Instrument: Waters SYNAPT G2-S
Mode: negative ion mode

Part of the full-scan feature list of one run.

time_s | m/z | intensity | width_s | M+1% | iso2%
235 | 441.175 | 1.1e3 | 20 | - | -
235 | 305.102 | 3.5e2 | 37 | - | -
238 | 453.139 | 1.4e3 | 24 | - | -
238 | 293.102 | 8.3e2 | 28 | - | -
238 | 289.165 | 7.4e2 | 28 | - | -
238 | 461.201 | 3.6e2 | 53 | - | -
243 | 541.265 | 1.4e3 | 17 | - | -
243 | 389.217 | 1.3e3 | 17 | - | -
243 | 617.110 | 3.4e2 | 28 | - | -
243 | 365.887 | 2.9e2 | 60 | - | -
246 | 397.112 | 1.5e3 | 17 | - | -
246 | 343.139 | 1.4e3 | 17 | - | -
246 | 373.149 | 9.9e2 | 20 | - | -
246 | 471.082 | 3.6e2 | 37 | - | -
246 | 384.935 | 3.5e2 | 73 | - | -
246 | 352.852 | 3.3e2 | 101 | - | -
251 | 347.074 | 1.4e3 | 17 | - | -
255 | 287.022 | 8.5e2 | 24 | - | -
255 | 349.187 | 5.8e2 | 32 | - | -
255 | 346.132 | 2.5e2 | 28 | - | -
259 | 356.116 | 7.1e2 | 17 | - | -
259 | 169.086 | 7.0e2 | 20 | - | -
259 | 475.121 | 5.7e2 | 77 | - | -
259 | 267.124 | 5.0e2 | 28 | - | -
259 | 431.209 | 3.6e2 | 25 | - | -
259 | 607.233 | 3.5e2 | 25 | - | -
259 | 164.927 | 3.1e2 | 32 | - | -
259 | 271.118 | 2.9e2 | 25 | - | -
259 | 415.193 | 2.8e2 | 37 | - | -
263 | 421.112 | 1.3e3 | 17 | - | -
263 | 431.191 | 1.3e3 | 65 | 32 | -
263 | 471.185 | 1.1e3 | 24 | - | -
263 | 443.154 | 1.1e3 | 28 | 19 | -
263 | 400.132 | 5.5e2 | 37 | - | -
263 | 499.179 | 4.7e2 | 15 | - | -
263 | 477.138 | 2.8e2 | 20 | - | -
263 | 102.957 | 2.6e2 | 24 | - | -
263 | 297.900 | 2.4e2 | 37 | - | -
266 | 153.092 | 8.4e2 | 32 | - | -
266 | 445.171 | 7.4e2 | 24 | - | -
266 | 407.135 | 6.2e2 | 32 | - | -
271 | 489.141 | 1.1e3 | 20 | - | -
271 | 411.127 | 1.1e3 | 17 | - | -
271 | 377.181 | 9.5e2 | 28 | - | -
271 | 329.104 | 4.8e2 | 17 | - | -
271 | 100.934 | 2.6e2 | 40 | - | -
275 | 491.080 | 9.9e2 | 24 | - | -
275 | 309.044 | 6.5e2 | 28 | - | -
275 | 401.075 | 5.4e2 | 24 | - | -
275 | 360.148 | 2.8e2 | 44 | - | -
280 | 277.166 | 8.8e2 | 28 | - | -
280 | 157.014 | 4.7e2 | 57 | - | -
283 | 447.221 | 1.3e3 | 25 | - | -
283 | 289.885 | 1.0e3 | 155 | - | -
283 | 203.129 | 7.8e2 | 28 | - | -
283 | 334.133 | 7.1e2 | 93 | - | -
283 | 339.866 | 4.3e2 | 85 | - | -
283 | 143.935 | 3.4e2 | 129 | - | -
288 | 137.061 | 1.1e3 | 25 | - | -
288 | 229.144 | 2.9e2 | 28 | - | -
288 | 417.176 | 2.6e2 | 20 | - | -
291 | 457.169 | 8.6e2 | 32 | - | -
291 | 581.051 | 6.1e2 | 32 | - | -
291 | 313.038 | 5.9e2 | 24 | - | -
291 | 372.146 | 2.7e2 | 24 | - | -
291 | 449.104 | 2.5e2 | 43 | - | -
295 | 393.240 | 8.4e2 | 12 | - | -
295 | 562.043 | 7.5e2 | 28 | - | -
295 | 212.003 | 4.5e2 | 68 | - | -
295 | 206.972 | 2.9e2 | 25 | - | -
300 | 199.097 | 1.5e3 | 37 | - | -
300 | 183.103 | 1.1e3 | 17 | - | -
300 | 384.935 | 6.7e2 | 68 | - | -
300 | 102.957 | 2.7e2 | 48 | - | -
300 | 322.908 | 2.6e2 | 40 | - | -
300 | 428.201 | 2.6e2 | 45 | - | -
300 | 291.884 | 2.4e2 | 32 | - | -
303 | 316.948 | 1.2e3 | 77 | - | -
303 | 242.943 | 1.1e3 | 45 | - | -
303 | 180.973 | 9.9e2 | 77 | - | -
303 | 151.923 | 9.0e2 | 170 | - | -
303 | 207.931 | 8.8e2 | 89 | - | -
303 | 146.961 | 8.4e2 | 170 | - | -
303 | 452.922 | 5.8e2 | 60 | - | -
303 | 378.919 | 5.4e2 | 57 | - | -
303 | 397.860 | 5.0e2 | 65 | - | -
303 | 475.836 | 3.5e2 | 48 | - | -
308 | 185.118 | 1.5e3 | 25 | - | -
308 | 411.128 | 1.3e3 | 13 | - | -
308 | 445.189 | 1.2e3 | 32 | - | -
308 | 146.938 | 3.0e2 | 35 | - | -
308 | 335.889 | 2.9e2 | 45 | - | -
308 | 371.901 | 2.7e2 | 65 | - | -
308 | 420.840 | 2.4e2 | 57 | - | -
308 | 158.978 | 2.4e2 | 28 | - | -
311 | 443.865 | 3.3e2 | 61 | - | -
311 | 149.908 | 3.1e2 | 68 | - | -
311 | 114.934 | 3.0e2 | 72 | - | -
311 | 161.926 | 2.6e2 | 50 | - | -
316 | 455.190 | 1.0e3 | 28 | - | -
316 | 101.941 | 9.5e2 | 85 | - | -
316 | 341.158 | 6.8e2 | 20 | - | -
316 | 254.917 | 4.9e2 | 25 | - | -
316 | 481.205 | 3.4e2 | 35 | - | -
316 | 261.850 | 2.2e2 | 57 | - | -
320 | 635.060 | 1.2e3 | 23 | 36 | -
320 | 576.019 | 8.1e2 | 12 | - | -
320 | 403.161 | 8.0e2 | 23 | - | -
320 | 243.880 | 6.5e2 | 110 | - | -
320 | 561.054 | 5.5e2 | 12 | - | -
320 | 186.929 | 4.3e2 | 32 | - | -
320 | 237.907 | 2.4e2 | 40 | - | -
320 | 465.849 | 1.9e2 | 33 | - | -
323 | 407.849 | 3.9e2 | 113 | - | -
323 | 274.885 | 3.4e2 | 48 | - | -
323 | 446.906 | 3.2e2 | 48 | - | -
323 | 297.900 | 3.1e2 | 57 | - | -
323 | 150.915 | 2.8e2 | 73 | - | -
323 | 238.931 | 2.4e2 | 48 | - | -
323 | 229.874 | 2.1e2 | 32 | - | -
328 | 195.913 | 1.2e3 | 73 | - | -
328 | 310.931 | 6.6e2 | 57 | - | -
328 | 240.903 | 5.2e2 | 32 | - | -
328 | 427.124 | 3.6e2 | 43 | - | -
328 | 525.233 | 3.4e2 | 20 | - | -
328 | 100.934 | 3.4e2 | 43 | - | -
328 | 419.192 | 2.8e2 | 25 | - | -
331 | 285.043 | 9.0e2 | 40 | - | -
331 | 317.880 | 4.7e2 | 48 | - | -
331 | 167.918 | 3.7e2 | 133 | - | -
331 | 375.877 | 3.6e2 | 145 | - | -
331 | 469.169 | 2.8e2 | 53 | - | -
331 | 445.169 | 2.3e2 | 25 | - | -
336 | 261.077 | 9.0e2 | 25 | - | -
336 | 178.051 | 4.3e2 | 82 | - | -
336 | 520.909 | 3.4e2 | 57 | - | -
340 | 171.103 | 3.1e2 | 20 | - | -
340 | 439.888 | 2.6e2 | 35 | - | -
344 | 471.185 | 1.3e3 | 37 | - | -
344 | 381.119 | 9.4e2 | 32 | - | -
344 | 467.153 | 5.3e2 | 28 | - | -
344 | 172.991 | 2.6e2 | 43 | - | -
348 | 375.166 | 1.4e3 | 37 | - | -
348 | 353.088 | 1.3e3 | 24 | - | -
348 | 163.077 | 7.2e2 | 29 | - | -
348 | 407.135 | 6.3e2 | 20 | - | -
348 | 229.145 | 5.4e2 | 32 | - | -
348 | 194.906 | 4.4e2 | 142 | - | -
348 | 397.150 | 4.2e2 | 24 | - | -
348 | 232.060 | 4.1e2 | 45 | - | -
348 | 403.199 | 2.9e2 | 24 | - | -
351 | 453.137 | 1.4e3 | 45 | - | -
351 | 295.117 | 6.1e2 | 20 | - | -
356 | 391.160 | 1.2e3 | 20 | - | -
356 | 205.086 | 3.7e2 | 53 | - | -
356 | 499.179 | 3.6e2 | 28 | - | -
360 | 259.155 | 1.4e3 | 45 | - | -
360 | 349.151 | 7.7e2 | 24 | - | -
360 | 591.219 | 6.3e2 | 37 | - | -
360 | 498.203 | 4.9e2 | 37 | - | -
360 | 521.164 | 3.5e2 | 29 | - | -
365 | 435.186 | 1.2e3 | 29 | - | -
365 | 447.128 | 7.9e2 | 25 | - | -
365 | 457.168 | 7.6e2 | 37 | - | -
365 | 343.174 | 5.7e2 | 29 | - | -
368 | 455.154 | 1.4e3 | 32 | - | -
368 | 419.134 | 1.2e3 | 29 | - | -
368 | 312.126 | 1.0e3 | 41 | - | -
368 | 461.144 | 9.8e2 | 57 | - | -
368 | 211.096 | 3.4e2 | 25 | - | -
373 | 395.189 | 1.1e3 | 24 | - | -
373 | 457.173 | 8.9e2 | 32 | - | -
377 | 562.102 | 1.4e3 | 29 | - | -
377 | 607.099 | 1.2e3 | 37 | - | -
377 | 459.187 | 9.4e2 | 29 | - | -
377 | 401.181 | 8.0e2 | 58 | - | -
377 | 344.154 | 7.4e2 | 16 | - | -
380 | 538.234 | 1.5e3 | 46 | - | -
380 | 493.168 | 8.2e2 | 62 | - | -
380 | 462.242 | 6.5e2 | 17 | - | -
385 | 255.160 | 1.4e3 | 46 | - | -
385 | 276.126 | 1.2e3 | 29 | - | -
385 | 531.279 | 1.2e3 | 41 | - | -
385 | 471.165 | 1.0e3 | 17 | - | -
385 | 233.080 | 1.0e3 | 24 | - | -
385 | 368.115 | 9.9e2 | 37 | - | -
385 | 257.139 | 9.9e2 | 29 | - | -
385 | 525.232 | 9.4e2 | 54 | - | -
385 | 443.154 | 7.4e2 | 54 | - | -
385 | 209.118 | 6.2e2 | 32 | - | -
385 | 257.176 | 5.8e2 | 44 | - | -
385 | 347.186 | 5.3e2 | 54 | - | -
389 | 533.295 | 1.2e3 | 17 | - | -
389 | 291.123 | 1.2e3 | 46 | - | -
389 | 501.232 | 1.0e3 | 42 | - | -
389 | 157.014 | 9.8e2 | 42 | - | -
389 | 423.166 | 8.3e2 | 37 | - | -
389 | 255.122 | 5.4e2 | 32 | - | -
389 | 671.292 | 5.0e2 | 25 | - | -
394 | 523.219 | 1.5e3 | 17 | - | -
394 | 582.262 | 1.4e3 | 29 | - | -
394 | 325.202 | 1.3e3 | 46 | - | -
394 | 510.241 | 1.2e3 | 49 | - | -
394 | 463.119 | 9.9e2 | 36 | - | -
394 | 319.156 | 4.7e2 | 66 | - | -
397 | 547.218 | 1.5e3 | 29 | - | -
397 | 299.186 | 1.5e3 | 44 | - | -
397 | 483.186 | 1.2e3 | 25 | - | -
397 | 313.165 | 1.1e3 | 29 | - | -
397 | 435.166 | 8.8e2 | 29 | - | -
397 | 376.179 | 7.6e2 | 16 | - | -
397 | 211.133 | 7.1e2 | 63 | - | -
397 | 329.197 | 6.6e2 | 58 | - | -
397 | 343.213 | 4.6e2 | 62 | - | -
402 | 215.128 | 1.4e3 | 16 | - | -
402 | 297.171 | 1.4e3 | 32 | - | -
402 | 481.170 | 7.1e2 | 66 | - | -
402 | 475.254 | 6.3e2 | 49 | - | -
402 | 453.248 | 5.6e2 | 20 | - | -
402 | 427.233 | 4.8e2 | 24 | - | -
402 | 385.145 | 4.6e2 | 20 | - | -
406 | 557.294 | 1.4e3 | 46 | - | -
406 | 407.170 | 1.3e3 | 42 | - | -
406 | 469.206 | 7.3e2 | 49 | - | -
406 | 351.163 | 6.9e2 | 57 | - | -
406 | 552.245 | 6.5e2 | 42 | - | -
406 | 566.274 | 6.1e2 | 16 | - | -
409 | 407.280 | 1.5e3 | 46 | - | -
409 | 440.173 | 1.4e3 | 25 | - | -
409 | 519.317 | 1.3e3 | 24 | - | -
409 | 525.195 | 1.1e3 | 25 | - | -
409 | 349.200 | 9.0e2 | 20 | - | -
409 | 497.237 | 7.9e2 | 46 | - | -
409 | 251.165 | 6.8e2 | 16 | - | -
409 | 553.262 | 6.0e2 | 46 | - | -
409 | 399.199 | 5.6e2 | 41 | - | -
409 | 500.256 | 4.4e2 | 32 | - | -
414 | 491.211 | 1.3e3 | 54 | - | -
414 | 507.257 | 1.0e3 | 32 | - | -
414 | 285.170 | 9.3e2 | 90 | - | -
414 | 462.284 | 8.8e2 | 16 | - | -
414 | 351.180 | 8.1e2 | 29 | - | -
414 | 339.180 | 7.2e2 | 20 | - | -
414 | 487.289 | 4.5e2 | 25 | - | -
414 | 485.276 | 3.6e2 | 62 | - | -
417 | 453.212 | 8.1e2 | 34 | - | -
417 | 491.250 | 6.6e2 | 32 | - | -
417 | 503.284 | 5.7e2 | 41 | - | -
417 | 417.247 | 4.4e2 | 45 | - | -
417 | 513.233 | 4.1e2 | 32 | - | -
422 | 499.253 | 9.5e2 | 41 | - | -
422 | 341.197 | 8.5e2 | 74 | - | -
422 | 557.259 | 6.0e2 | 17 | - | -
422 | 369.227 | 5.8e2 | 37 | - | -
422 | 501.269 | 5.7e2 | 53 | - | -
422 | 439.234 | 4.4e2 | 37 | - | -
422 | 429.248 | 4.0e2 | 44 | - | -
426 | 507.183 | 1.5e3 | 12 | - | -
426 | 239.077 | 1.0e3 | 33 | - | -
426 | 543.280 | 5.7e2 | 34 | - | -
426 | 455.264 | 5.2e2 | 32 | - | -
426 | 443.264 | 5.1e2 | 41 | - | -
426 | 365.195 | 2.9e2 | 15 | - | -
431 | 195.138 | 9.5e2 | 17 | - | -
431 | 433.243 | 9.1e2 | 49 | - | -
431 | 225.069 | 5.6e2 | 52 | - | -
431 | 237.150 | 5.2e2 | 29 | - | -
431 | 327.216 | 3.8e2 | 24 | - | -
434 | 297.170 | 1.4e3 | 17 | - | -
434 | 304.159 | 1.4e3 | 25 | - | -
434 | 225.060 | 9.6e2 | 54 | - | -
434 | 457.244 | 8.9e2 | 33 | - | -
434 | 307.155 | 7.2e2 | 20 | - | -
434 | 501.305 | 6.8e2 | 29 | - | -
434 | 351.217 | 6.1e2 | 24 | - | -
438 | 442.214 | 1.2e3 | 37 | - | -
438 | 509.199 | 7.5e2 | 20 | - | -
438 | 401.177 | 5.5e2 | 32 | - | -
438 | 490.218 | 4.8e2 | 37 | - | -
438 | 431.265 | 4.1e2 | 20 | - | -
438 | 190.929 | 3.3e2 | 60 | - | -
443 | 265.146 | 9.8e2 | 25 | - | -
443 | 457.279 | 5.7e2 | 40 | - | -
443 | 433.279 | 4.9e2 | 21 | - | -
443 | 151.923 | 4.7e2 | 20 | - | -
443 | 486.245 | 4.1e2 | 20 | - | -
443 | 313.202 | 2.7e2 | 28 | - | -
443 | 261.850 | 2.7e2 | 35 | - | -
446 | 469.242 | 1.1e3 | 20 | - | -
446 | 459.257 | 5.8e2 | 24 | - | -
446 | 260.917 | 2.5e2 | 57 | - | -
451 | 489.214 | 1.5e3 | 28 | - | -
451 | 503.321 | 9.9e2 | 40 | - | -
451 | 209.155 | 8.5e2 | 21 | - | -
451 | 479.264 | 6.6e2 | 40 | - | -
451 | 242.943 | 5.9e2 | 62 | - | -
451 | 505.336 | 4.2e2 | 25 | - | -
451 | 483.294 | 3.3e2 | 53 | - | -
454 | 347.206 | 5.7e2 | 32 | - | -
454 | 381.192 | 4.7e2 | 25 | - | -
454 | 383.207 | 4.2e2 | 28 | - | -
454 | 457.284 | 4.1e2 | 32 | - | -
454 | 279.159 | 4.0e2 | 28 | - | -
454 | 513.302 | 3.3e2 | 24 | - | -
454 | 497.133 | 1.6e2 | 20 | - | -
459 | 473.274 | 1.4e3 | 15 | - | -
459 | 397.187 | 1.2e3 | 12 | - | -
459 | 425.255 | 1.1e3 | 28 | - | -
459 | 257.176 | 9.9e2 | 15 | - | -
459 | 481.281 | 7.9e2 | 45 | - | -
459 | 150.915 | 5.7e2 | 24 | - | -
459 | 459.297 | 4.4e2 | 33 | - | -
459 | 471.294 | 4.2e2 | 33 | - | -
463 | 447.134 | 1.2e3 | 15 | - | -
463 | 469.280 | 1.0e3 | 40 | - | -
463 | 409.186 | 9.7e2 | 17 | - | -
463 | 513.308 | 3.7e2 | 52 | - | -
463 | 451.197 | 2.4e2 | 37 | - | -
466 | 279.614 | 1.3e3 | 28 | - | -
466 | 223.171 | 5.7e2 | 28 | - | -
466 | 384.934 | 4.2e2 | 57 | - | -
466 | 240.910 | 2.7e2 | 81 | - | -
471 | 118.933 | 4.0e2 | 65 | - | -
471 | 425.111 | 3.4e2 | 25 | - | -
471 | 341.178 | 2.8e2 | 32 | - | -
471 | 339.165 | 2.7e2 | 40 | - | -
471 | 176.859 | 2.4e2 | 28 | - | -
474 | 399.228 | 9.4e2 | 16 | - | -
474 | 480.279 | 6.1e2 | 32 | - | -
474 | 600.227 | 4.8e2 | 36 | - | -
474 | 146.939 | 3.9e2 | 48 | - | -
474 | 290.119 | 3.5e2 | 53 | - | -
474 | 258.916 | 2.6e2 | 20 | - | -
474 | 485.308 | 1.9e2 | 35 | - | -
479 | 361.167 | 8.9e2 | 16 | - | -
479 | 183.013 | 3.8e2 | 28 | - | -
479 | 368.797 | 2.2e2 | 16 | - | -
479 | 208.825 | 1.9e2 | 25 | - | -
479 | 248.082 | 1.9e2 | 40 | - | -
483 | 313.237 | 8.1e2 | 28 | - | -
483 | 257.847 | 2.4e2 | 48 | - | -
487 | 323.190 | 7.0e2 | 12 | - | -
487 | 300.812 | 2.3e2 | 28 | - | -
491 | 272.885 | 3.0e2 | 36 | - | -
491 | 816.702 | 2.2e2 | 33 | - | -
494 | 328.904 | 8.4e2 | 105 | - | -
494 | 307.197 | 5.0e2 | 40 | - | -
494 | 335.223 | 2.6e2 | 25 | - | -
499 | 485.279 | 1.5e3 | 16 | - | -
499 | 343.249 | 1.0e3 | 13 | - | -
499 | 311.223 | 4.5e2 | 48 | - | -
499 | 422.816 | 2.3e2 | 36 | - | -
499 | 333.134 | 1.8e2 | 33 | - | -
499 | 346.817 | 1.8e2 | 36 | - | -
503 | 337.205 | 3.2e2 | 40 | - | -
503 | 187.942 | 2.6e2 | 68 | - | -
507 | 277.145 | 8.9e2 | 23 | - | -
507 | 174.864 | 7.6e2 | 85 | - | -
507 | 529.304 | 7.6e2 | 16 | - | -
507 | 353.180 | 3.4e2 | 16 | - | -
511 | 271.228 | 1.0e3 | 25 | - | -
511 | 217.854 | 3.4e2 | 88 | - | -
511 | 172.957 | 1.6e2 | 36 | - | -
516 | 269.212 | 6.2e2 | 20 | - | -
516 | 157.011 | 3.9e2 | 41 | - | -
516 | 312.171 | 3.8e2 | 53 | - | -
516 | 368.796 | 2.5e2 | 28 | - | -
516 | 267.144 | 2.1e2 | 76 | - | -
519 | 251.132 | 1.3e3 | 25 | - | -
519 | 192.929 | 6.1e2 | 125 | - | -
519 | 573.330 | 5.0e2 | 15 | - | -
519 | 176.860 | 3.7e2 | 49 | - | -
519 | 168.989 | 2.8e2 | 56 | - | -
519 | 145.925 | 2.4e2 | 23 | - | -
519 | 148.919 | 1.9e2 | 65 | - | -
523 | 354.827 | 4.5e2 | 57 | - | -
523 | 231.932 | 2.7e2 | 88 | - | -
523 | 262.912 | 2.4e2 | 45 | - | -
523 | 846.712 | 2.0e2 | 40 | - | -
527 | 473.281 | 1.4e3 | 28 | 38 | -
527 | 297.243 | 1.2e3 | 41 | - | -
527 | 371.245 | 1.1e3 | 13 | - | -
527 | 309.173 | 6.4e2 | 80 | - | -
527 | 158.869 | 2.6e2 | 52 | - | -
527 | 200.851 | 2.6e2 | 28 | - | -
531 | 349.204 | 1.1e3 | 20 | - | -
531 | 367.215 | 5.7e2 | 21 | - | -
531 | 437.221 | 4.3e2 | 17 | - | -
531 | 626.779 | 2.8e2 | 25 | - | -
531 | 187.941 | 2.2e2 | 32 | - | -
536 | 305.176 | 8.4e2 | 13 | - | -
536 | 395.247 | 5.8e2 | 28 | - | -
539 | 307.194 | 6.1e2 | 68 | - | -
539 | 194.924 | 2.6e2 | 113 | - | -
544 | 396.891 | 8.1e2 | 101 | - | -
544 | 398.887 | 4.4e2 | 57 | - | -
544 | 260.916 | 3.8e2 | 45 | - | -
547 | 330.899 | 4.4e2 | 65 | - | -
547 | 588.895 | 3.6e2 | 32 | - | -
547 | 266.852 | 2.1e2 | 52 | - | -
